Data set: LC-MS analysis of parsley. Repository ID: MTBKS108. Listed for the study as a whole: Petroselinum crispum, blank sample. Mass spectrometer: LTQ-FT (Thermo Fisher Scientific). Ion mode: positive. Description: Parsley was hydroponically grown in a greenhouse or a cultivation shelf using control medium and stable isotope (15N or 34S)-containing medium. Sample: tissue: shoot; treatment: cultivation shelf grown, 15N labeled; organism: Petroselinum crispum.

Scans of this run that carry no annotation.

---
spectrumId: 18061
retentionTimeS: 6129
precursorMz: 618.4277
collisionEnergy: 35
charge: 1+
mz: [221.2204, 311.3154, 325.2340, 352.2928, 353.3690, 365.4136, 391.4255, 472.2756, 525.4850, 526.4868, 538.4323, 582.4341, 600.5172, 601.5596]
i: [18, 10, 11, 96, 17, 12, 11, 29, 14, 46, 100, 11, 77, 27]

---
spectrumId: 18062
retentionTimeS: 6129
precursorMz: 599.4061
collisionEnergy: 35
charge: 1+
mz: [221.2169, 263.2635, 319.2753, 391.2876, 419.5085, 431.3358, 507.4874, 538.6302, 539.3798, 541.4404, 553.3256, 571.3748, 580.5825, 581.6216]
i: [16, 19, 19, 12, 16, 21, 24, 11, 22, 13, 32, 13, 47, 100]

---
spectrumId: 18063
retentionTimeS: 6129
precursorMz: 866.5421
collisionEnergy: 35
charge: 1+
mz: [503.0710, 531.8148, 557.6526, 624.5406, 685.2766, 778.7888, 806.9799, 809.4744, 810.6633, 813.3846, 821.9374, 831.3762, 849.1290, 849.8441]
i: [14, 11, 15, 12, 33, 11, 12, 17, 14, 12, 13, 19, 100, 69]

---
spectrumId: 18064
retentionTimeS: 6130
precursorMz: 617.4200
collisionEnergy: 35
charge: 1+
mz: [197.0486, 206.9907, 221.1486, 233.1571, 247.1015, 364.3298, 377.3297, 391.3990, 431.3867, 524.8168, 525.5060, 581.4608, 598.4578, 599.4595]
i: [8, 9, 22, 8, 7, 7, 8, 7, 8, 18, 73, 11, 29, 100]

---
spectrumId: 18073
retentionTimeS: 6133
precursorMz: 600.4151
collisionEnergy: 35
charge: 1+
mz: [221.1526, 285.1485, 301.2770, 365.3600, 391.3199, 419.3812, 431.4474, 507.4139, 508.4551, 520.3153, 563.4925, 564.4417, 581.5084, 582.4555]
i: [47, 17, 16, 18, 24, 25, 25, 44, 17, 27, 24, 36, 100, 85]

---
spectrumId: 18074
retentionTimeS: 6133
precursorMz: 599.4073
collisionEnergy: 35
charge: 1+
mz: [221.1963, 223.1479, 263.1614, 299.2922, 365.4086, 377.3286, 387.4034, 391.4322, 419.4482, 431.3044, 507.5071, 563.4233, 580.5009, 581.4396]
i: [43, 11, 11, 19, 14, 12, 10, 18, 11, 26, 34, 21, 15, 100]

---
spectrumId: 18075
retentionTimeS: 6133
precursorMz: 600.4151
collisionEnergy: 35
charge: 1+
mz: [209.1480, 221.1482, 233.1908, 237.2133, 255.1084, 285.1623, 299.2837, 352.3635, 507.5983, 508.3962, 520.3409, 564.5065, 582.4430, 583.4532]
i: [10, 25, 10, 10, 11, 10, 10, 12, 11, 27, 23, 25, 100, 36]

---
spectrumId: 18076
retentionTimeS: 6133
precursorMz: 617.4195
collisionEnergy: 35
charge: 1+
mz: [207.1274, 221.1549, 247.2023, 259.3230, 287.2202, 327.3998, 506.5016, 524.6025, 525.5043, 558.6439, 559.6062, 581.5655, 598.5745, 599.4837]
i: [8, 18, 10, 11, 12, 11, 11, 23, 46, 18, 13, 26, 55, 100]

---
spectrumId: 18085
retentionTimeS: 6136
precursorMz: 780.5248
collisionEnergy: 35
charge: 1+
mz: [419.2833, 449.5411, 463.5248, 469.5470, 498.3019, 517.6259, 533.3965, 540.2346, 561.8227, 592.6434, 613.6063, 748.8334, 762.2986, 763.2286]
i: [24, 21, 22, 42, 20, 21, 23, 22, 22, 25, 28, 28, 100, 70]

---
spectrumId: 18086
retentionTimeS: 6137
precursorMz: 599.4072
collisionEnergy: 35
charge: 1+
mz: [221.1271, 223.0837, 319.3386, 365.3892, 377.2973, 387.4121, 391.3028, 419.3986, 431.3118, 507.4285, 539.4399, 563.4480, 580.8768, 581.5304]
i: [57, 18, 16, 17, 18, 16, 23, 18, 23, 54, 22, 32, 66, 100]

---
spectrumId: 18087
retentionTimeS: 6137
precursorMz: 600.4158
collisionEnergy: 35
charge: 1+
mz: [209.1015, 221.1719, 299.3102, 301.3074, 352.3940, 420.3557, 508.4529, 509.4902, 520.4365, 526.5467, 564.4626, 565.5800, 582.4597, 583.4831]
i: [10, 27, 14, 10, 17, 10, 26, 22, 25, 13, 27, 16, 100, 55]

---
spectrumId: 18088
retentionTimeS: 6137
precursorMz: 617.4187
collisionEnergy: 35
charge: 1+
mz: [221.1429, 273.2193, 389.0792, 524.3956, 525.5407, 558.4739, 559.4813, 571.3179, 580.4437, 585.0999, 598.6470, 599.5897, 600.7589, 601.4464]
i: [25, 10, 16, 15, 52, 24, 32, 15, 17, 12, 100, 69, 20, 10]

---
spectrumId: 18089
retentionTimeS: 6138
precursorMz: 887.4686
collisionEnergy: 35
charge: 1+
mz: [307.3583, 538.9648, 549.4848, 559.5047, 572.7465, 575.4711, 655.9572, 722.9957, 723.6107, 731.0857, 799.6650, 832.6821, 868.6555, 869.5971]
i: [2, 3, 2, 16, 2, 2, 2, 9, 100, 2, 2, 2, 9, 5]

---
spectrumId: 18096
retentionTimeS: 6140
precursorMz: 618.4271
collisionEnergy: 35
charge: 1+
mz: [221.1167, 225.1412, 352.2771, 365.4061, 389.4205, 391.2647, 525.4443, 526.4869, 537.8082, 538.4594, 581.5421, 582.4821, 599.4688, 600.5812]
i: [17, 7, 46, 7, 8, 13, 100, 23, 8, 21, 12, 9, 54, 40]

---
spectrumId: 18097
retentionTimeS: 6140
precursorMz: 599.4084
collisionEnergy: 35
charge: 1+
mz: [221.1538, 222.0833, 352.2667, 365.2228, 392.3400, 432.3857, 507.5578, 508.5274, 509.5341, 520.5236, 564.4150, 565.5524, 582.5002, 583.4943]
i: [33, 11, 17, 13, 12, 10, 13, 25, 19, 24, 22, 12, 100, 65]

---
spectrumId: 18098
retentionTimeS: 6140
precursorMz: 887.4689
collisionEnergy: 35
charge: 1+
mz: [559.5393, 573.5762, 599.1268, 607.4555, 608.6159, 659.6310, 713.5118, 723.5095, 724.9427, 756.1457, 765.2881, 825.2181, 868.5316, 869.6100]
i: [14, 3, 2, 2, 2, 2, 2, 100, 2, 2, 2, 2, 5, 3]

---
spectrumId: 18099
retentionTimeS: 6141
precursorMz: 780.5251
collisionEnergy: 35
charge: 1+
mz: [271.2377, 447.0828, 527.5074, 537.7556, 569.6024, 594.8577, 615.6446, 616.9207, 702.8781, 721.5534, 733.5662, 735.3283, 761.7664, 762.7325]
i: [54, 66, 77, 71, 58, 99, 83, 100, 66, 56, 62, 61, 80, 75]

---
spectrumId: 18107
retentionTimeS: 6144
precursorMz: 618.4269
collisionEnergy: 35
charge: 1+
mz: [221.0676, 225.1236, 352.3470, 391.2654, 431.2245, 525.4224, 526.4644, 538.5781, 559.5432, 581.5268, 582.6081, 598.9379, 599.5663, 600.4641]
i: [25, 11, 42, 7, 7, 100, 25, 14, 6, 15, 6, 7, 53, 46]

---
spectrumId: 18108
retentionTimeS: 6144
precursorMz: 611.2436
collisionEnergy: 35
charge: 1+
mz: [491.3481, 522.4354, 523.3640, 524.3666, 533.3219, 550.3486, 551.3941, 552.3552, 565.4614, 579.4364, 582.3452, 583.4278, 584.3603, 593.3697]
i: [4, 2, 14, 2, 4, 12, 100, 15, 3, 3, 12, 94, 14, 7]

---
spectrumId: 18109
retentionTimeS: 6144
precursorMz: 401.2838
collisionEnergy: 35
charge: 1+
mz: [145.0118, 171.0809, 173.1063, 183.0982, 187.1732, 197.2044, 209.2262, 221.0602, 265.3138, 278.1748, 279.2216, 317.2970, 343.3586, 383.2447]
i: [47, 19, 35, 20, 100, 23, 30, 26, 23, 23, 20, 34, 36, 65]

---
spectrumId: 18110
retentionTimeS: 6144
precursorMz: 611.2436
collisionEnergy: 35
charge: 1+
mz: [491.3524, 523.3484, 524.3768, 533.3606, 551.3388, 552.3717, 553.3908, 565.3593, 579.3367, 583.3876, 584.3561, 585.5083, 593.3968, 594.4149]
i: [4, 14, 6, 3, 97, 38, 3, 3, 3, 100, 34, 2, 6, 3]

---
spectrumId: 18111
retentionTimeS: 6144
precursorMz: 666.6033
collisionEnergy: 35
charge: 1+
mz: [453.4927, 540.7903, 638.6185, 647.6833, 648.6639]
i: [2, 1, 1, 100, 8]

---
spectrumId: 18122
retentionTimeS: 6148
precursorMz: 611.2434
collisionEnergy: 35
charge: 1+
mz: [491.4125, 522.4305, 523.3492, 524.3369, 533.3256, 550.3245, 551.3600, 552.4700, 565.3602, 579.4427, 582.5576, 583.4053, 584.3294, 593.3890]
i: [4, 2, 15, 2, 3, 14, 100, 14, 3, 3, 16, 96, 14, 6]

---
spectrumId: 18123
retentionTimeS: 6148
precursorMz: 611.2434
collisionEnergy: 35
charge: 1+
mz: [491.3199, 523.3071, 524.3430, 533.3900, 551.3658, 552.3286, 553.3778, 565.4184, 579.3068, 583.3676, 584.3603, 585.3538, 593.3404, 594.3575]
i: [3, 17, 6, 3, 100, 35, 2, 4, 2, 95, 33, 3, 6, 2]

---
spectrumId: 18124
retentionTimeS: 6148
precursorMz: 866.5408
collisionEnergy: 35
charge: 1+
mz: [485.4880, 503.2832, 521.4179, 651.8564, 667.2504, 684.7645, 685.3952, 709.8671, 819.7281, 822.0485, 831.1885, 847.7397, 848.6201, 849.3409]
i: [69, 69, 38, 40, 46, 51, 68, 32, 34, 48, 76, 60, 75, 100]

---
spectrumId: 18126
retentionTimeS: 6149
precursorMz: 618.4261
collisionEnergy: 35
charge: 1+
mz: [221.1359, 225.1772, 233.1597, 251.1993, 352.2985, 391.4070, 431.3325, 507.4995, 525.4218, 526.4655, 538.5518, 581.5837, 599.4940, 600.6024]
i: [16, 9, 5, 5, 19, 5, 6, 5, 100, 18, 7, 13, 60, 51]

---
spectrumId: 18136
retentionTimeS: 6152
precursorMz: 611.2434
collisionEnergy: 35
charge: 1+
mz: [491.4056, 522.5853, 523.3707, 524.4142, 533.3629, 550.5997, 551.3840, 552.3576, 565.2598, 579.3256, 582.4543, 583.4036, 584.4568, 593.3750]
i: [3, 3, 16, 2, 3, 23, 94, 14, 5, 3, 14, 100, 15, 6]

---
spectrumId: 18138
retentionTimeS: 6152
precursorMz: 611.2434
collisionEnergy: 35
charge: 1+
mz: [491.3700, 523.3821, 524.3795, 533.2908, 551.3655, 552.3598, 553.3588, 565.3356, 579.3395, 583.3838, 584.3676, 585.4064, 593.3592, 594.3476]
i: [4, 15, 6, 3, 100, 36, 2, 3, 3, 98, 33, 2, 5, 2]

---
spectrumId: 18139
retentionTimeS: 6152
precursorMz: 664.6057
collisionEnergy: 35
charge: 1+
mz: [452.5190, 608.4843, 646.7271]
i: [2, 1, 100]

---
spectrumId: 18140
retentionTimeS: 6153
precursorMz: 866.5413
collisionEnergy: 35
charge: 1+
mz: [503.5249, 521.3502, 573.0569, 583.8327, 654.1337, 667.3649, 685.3244, 753.3912, 777.4893, 805.5609, 809.6841, 830.4943, 848.0117, 849.2891]
i: [18, 69, 17, 16, 23, 25, 71, 17, 20, 26, 19, 16, 100, 87]

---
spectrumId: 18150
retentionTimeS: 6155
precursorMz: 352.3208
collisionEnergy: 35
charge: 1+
mz: [179.1390, 212.2566, 317.3635, 335.2642]
i: [1, 1, 7, 100]

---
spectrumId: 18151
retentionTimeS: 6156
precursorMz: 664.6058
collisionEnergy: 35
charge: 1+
mz: [334.4398, 412.5892, 452.6214, 608.5086, 646.7498]
i: [5, 1, 2, 1, 100]

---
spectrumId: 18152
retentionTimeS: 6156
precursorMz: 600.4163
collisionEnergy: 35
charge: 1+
mz: [207.2509, 209.1147, 221.2097, 223.1330, 255.2824, 263.2794, 287.2962, 365.3414, 507.3765, 508.4058, 520.3720, 525.3369, 581.4727, 582.5777]
i: [19, 20, 44, 19, 25, 21, 20, 24, 53, 19, 19, 31, 83, 100]

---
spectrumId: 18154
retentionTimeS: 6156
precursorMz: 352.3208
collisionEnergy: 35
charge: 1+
mz: [123.1511, 212.2023, 221.1924, 226.2249, 299.3176, 317.3173, 335.2597, 336.4019]
i: [1, 1, 1, 1, 2, 6, 100, 30]

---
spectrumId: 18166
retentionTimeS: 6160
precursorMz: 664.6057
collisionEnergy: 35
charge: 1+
mz: [334.4106, 646.7394]
i: [5, 100]

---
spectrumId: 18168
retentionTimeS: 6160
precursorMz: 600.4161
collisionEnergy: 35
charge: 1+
mz: [221.1560, 223.2545, 233.1505, 287.2248, 299.1927, 431.1951, 507.3907, 508.4592, 520.4611, 525.4516, 564.4804, 567.5280, 581.4686, 582.4504]
i: [48, 20, 19, 22, 21, 19, 51, 20, 23, 42, 22, 20, 85, 100]

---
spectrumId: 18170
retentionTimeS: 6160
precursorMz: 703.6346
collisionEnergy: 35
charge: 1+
mz: [453.5117, 474.4929, 509.5884, 517.3226, 571.4885, 577.5662, 588.5389, 641.6767, 644.7133, 645.6066, 646.4737, 659.5021, 685.5236, 686.4364]
i: [14, 15, 11, 17, 19, 24, 18, 16, 39, 11, 12, 44, 100, 19]

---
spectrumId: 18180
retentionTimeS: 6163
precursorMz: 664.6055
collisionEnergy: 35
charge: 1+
mz: [334.2823, 646.7305, 647.7227]
i: [5, 100, 60]

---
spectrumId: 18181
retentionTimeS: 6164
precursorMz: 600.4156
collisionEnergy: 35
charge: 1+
mz: [221.1286, 255.1407, 263.2379, 299.3376, 365.3213, 419.2274, 507.4202, 508.3996, 525.4362, 563.4601, 564.4975, 567.4660, 581.4831, 582.4537]
i: [49, 25, 16, 20, 22, 17, 65, 26, 20, 17, 22, 18, 100, 97]

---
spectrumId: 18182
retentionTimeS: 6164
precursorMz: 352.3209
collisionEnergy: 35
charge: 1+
mz: [226.1513, 317.3124, 318.3417, 335.2620, 336.2955]
i: [2, 5, 2, 100, 31]

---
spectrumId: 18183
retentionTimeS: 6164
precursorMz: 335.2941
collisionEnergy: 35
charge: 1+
mz: [109.0921, 123.1447, 137.1303, 151.0704, 173.1711, 209.1733, 221.2576, 223.1588, 233.2070, 235.2298, 237.2764, 251.2849, 299.3142, 317.3772]
i: [11, 11, 8, 7, 8, 8, 9, 7, 8, 17, 9, 8, 26, 100]

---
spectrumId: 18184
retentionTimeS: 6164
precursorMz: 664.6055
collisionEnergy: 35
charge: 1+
mz: [334.4055, 647.7608, 648.7449]
i: [3, 100, 34]

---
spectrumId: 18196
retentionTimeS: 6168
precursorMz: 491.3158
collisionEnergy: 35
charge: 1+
mz: [269.1460, 361.2991, 373.3841, 391.2570, 403.2697, 409.3396, 431.4040, 432.7984, 433.4989, 435.4089, 445.5364, 463.4107, 472.5257, 473.4260]
i: [18, 12, 10, 13, 32, 12, 21, 15, 19, 11, 10, 17, 37, 100]

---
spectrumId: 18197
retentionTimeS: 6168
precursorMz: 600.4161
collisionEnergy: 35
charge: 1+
mz: [207.1109, 221.1446, 223.1796, 233.1490, 237.2232, 255.2565, 287.3239, 299.2646, 347.3490, 352.2914, 508.4412, 564.4559, 582.4662, 583.4390]
i: [15, 28, 14, 14, 14, 23, 15, 14, 14, 15, 26, 28, 100, 43]

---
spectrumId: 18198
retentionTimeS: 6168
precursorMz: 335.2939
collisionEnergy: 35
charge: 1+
mz: [109.0898, 123.0294, 135.0609, 137.0651, 173.1422, 175.1433, 179.1910, 209.1604, 221.1692, 223.1150, 235.2757, 237.2585, 299.3404, 317.3095]
i: [13, 8, 7, 8, 7, 7, 8, 7, 10, 8, 16, 10, 28, 100]

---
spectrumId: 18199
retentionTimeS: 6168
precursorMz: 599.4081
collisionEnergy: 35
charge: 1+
mz: [221.0722, 263.2468, 365.4127, 391.4242, 506.8804, 507.4971, 523.3509, 524.3218, 525.4018, 539.3510, 563.6877, 571.2708, 580.5343, 581.4906]
i: [28, 10, 9, 10, 12, 41, 9, 23, 14, 28, 14, 9, 19, 100]

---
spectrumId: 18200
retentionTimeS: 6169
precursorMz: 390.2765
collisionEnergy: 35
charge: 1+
mz: [137.0981, 148.9087, 150.0032, 167.0467, 168.0366, 278.9881, 280.0921, 309.0769, 333.3871, 343.9865, 371.3344, 372.3563, 373.1659, 375.2277]
i: [15, 87, 15, 100, 24, 60, 28, 14, 13, 13, 45, 31, 25, 15]

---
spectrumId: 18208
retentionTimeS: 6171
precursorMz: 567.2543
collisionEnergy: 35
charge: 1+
mz: [435.3256, 477.4944, 489.3613, 493.4697, 494.3871, 495.3653, 506.6739, 507.4643, 508.3950, 509.4582, 548.5040, 549.3898, 550.4139, 552.4312]
i: [4, 4, 6, 7, 22, 10, 5, 40, 100, 32, 10, 42, 15, 5]

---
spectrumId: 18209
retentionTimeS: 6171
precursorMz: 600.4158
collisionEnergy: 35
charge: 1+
mz: [209.2453, 221.0005, 237.0224, 255.1781, 313.2101, 347.2531, 383.2830, 490.4852, 508.4203, 520.4605, 540.4116, 564.5633, 582.4626, 583.5085]
i: [14, 37, 21, 24, 15, 16, 19, 16, 30, 22, 14, 25, 100, 31]

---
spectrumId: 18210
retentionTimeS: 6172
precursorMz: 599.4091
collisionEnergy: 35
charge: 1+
mz: [221.0738, 263.2792, 319.2627, 391.3156, 419.2075, 507.4059, 524.4315, 538.3211, 539.4451, 540.5270, 563.4539, 571.3915, 580.7195, 581.5159]
i: [23, 14, 13, 13, 14, 29, 40, 11, 37, 11, 16, 32, 45, 100]

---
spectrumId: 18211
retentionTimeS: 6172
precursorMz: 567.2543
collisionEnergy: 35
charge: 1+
mz: [477.4130, 489.6505, 494.3362, 495.3779, 496.5008, 507.3842, 508.4014, 509.3964, 510.4055, 549.3930, 550.3761, 551.3566, 552.3797, 553.4022]
i: [4, 4, 20, 16, 5, 23, 100, 57, 9, 55, 28, 5, 6, 4]

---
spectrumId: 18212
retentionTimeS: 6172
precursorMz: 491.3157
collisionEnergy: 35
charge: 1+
mz: [237.2282, 357.2143, 403.0695, 417.3590, 418.3839, 419.4157, 429.3398, 431.2597, 432.2744, 433.3739, 455.3982, 463.1938, 473.5453, 477.2420]
i: [11, 11, 30, 14, 10, 18, 11, 18, 26, 82, 16, 9, 100, 9]

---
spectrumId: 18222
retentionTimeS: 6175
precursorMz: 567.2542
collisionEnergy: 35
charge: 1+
mz: [435.3146, 449.3795, 489.4067, 493.4203, 494.3259, 495.4572, 506.4880, 507.5008, 508.3893, 509.3638, 548.5148, 549.3766, 550.3488, 552.3858]
i: [6, 4, 6, 6, 20, 12, 3, 39, 100, 35, 8, 44, 13, 7]

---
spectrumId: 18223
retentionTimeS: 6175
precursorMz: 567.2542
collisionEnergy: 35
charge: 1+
mz: [477.3539, 489.3339, 490.4445, 494.3692, 495.3511, 507.3868, 508.4080, 509.3940, 510.4031, 549.3773, 550.4033, 551.3907, 552.3198, 553.4468]
i: [4, 7, 5, 23, 20, 26, 100, 58, 11, 53, 29, 5, 5, 5]

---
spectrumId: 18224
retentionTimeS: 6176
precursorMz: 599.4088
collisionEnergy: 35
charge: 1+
mz: [221.2829, 299.2441, 377.3461, 391.3010, 419.3867, 507.3835, 523.5920, 524.5316, 525.4520, 543.3858, 563.7388, 571.3926, 580.7537, 581.5090]
i: [26, 11, 14, 11, 14, 58, 9, 16, 15, 9, 12, 25, 17, 100]

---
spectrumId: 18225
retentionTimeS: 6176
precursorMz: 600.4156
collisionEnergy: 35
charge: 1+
mz: [209.1325, 221.1012, 223.2166, 233.1678, 255.1950, 299.2199, 352.3337, 383.2885, 508.4809, 520.3380, 564.5046, 572.4291, 582.4662, 583.4879]
i: [12, 23, 10, 11, 20, 9, 13, 12, 26, 10, 16, 11, 100, 31]

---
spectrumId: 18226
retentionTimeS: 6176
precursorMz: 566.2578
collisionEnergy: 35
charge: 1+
mz: [435.3748, 449.4572, 477.3647, 489.4431, 493.3569, 494.3504, 495.3595, 506.2623, 507.4534, 508.3900, 547.6718, 548.6471, 549.4136, 552.3992]
i: [6, 5, 4, 5, 12, 21, 5, 6, 56, 100, 2, 12, 43, 6]

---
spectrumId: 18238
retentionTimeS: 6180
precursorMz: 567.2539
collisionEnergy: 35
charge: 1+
mz: [435.2076, 449.4344, 489.3831, 493.3880, 494.3636, 495.3839, 506.3812, 507.4868, 508.3867, 509.3615, 548.5554, 549.4009, 550.3484, 552.4070]
i: [6, 5, 5, 8, 25, 11, 5, 44, 100, 35, 9, 44, 15, 6]

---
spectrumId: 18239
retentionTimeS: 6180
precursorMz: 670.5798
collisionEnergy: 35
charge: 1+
mz: [369.2714, 483.2936, 540.4581, 550.2081, 555.8080, 585.0530, 612.7806, 613.8603, 624.7919, 625.7042, 643.5511, 652.1452, 653.6634, 661.7462]
i: [27, 22, 15, 16, 15, 29, 34, 16, 25, 38, 16, 88, 100, 27]

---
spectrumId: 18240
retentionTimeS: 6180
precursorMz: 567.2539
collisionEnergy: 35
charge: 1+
mz: [489.3298, 490.3535, 493.3765, 494.3831, 495.3438, 496.4774, 507.4108, 508.3814, 509.3622, 510.4159, 549.3669, 550.3802, 551.4317, 552.3994]
i: [6, 4, 4, 19, 18, 5, 22, 100, 57, 12, 47, 29, 5, 4]
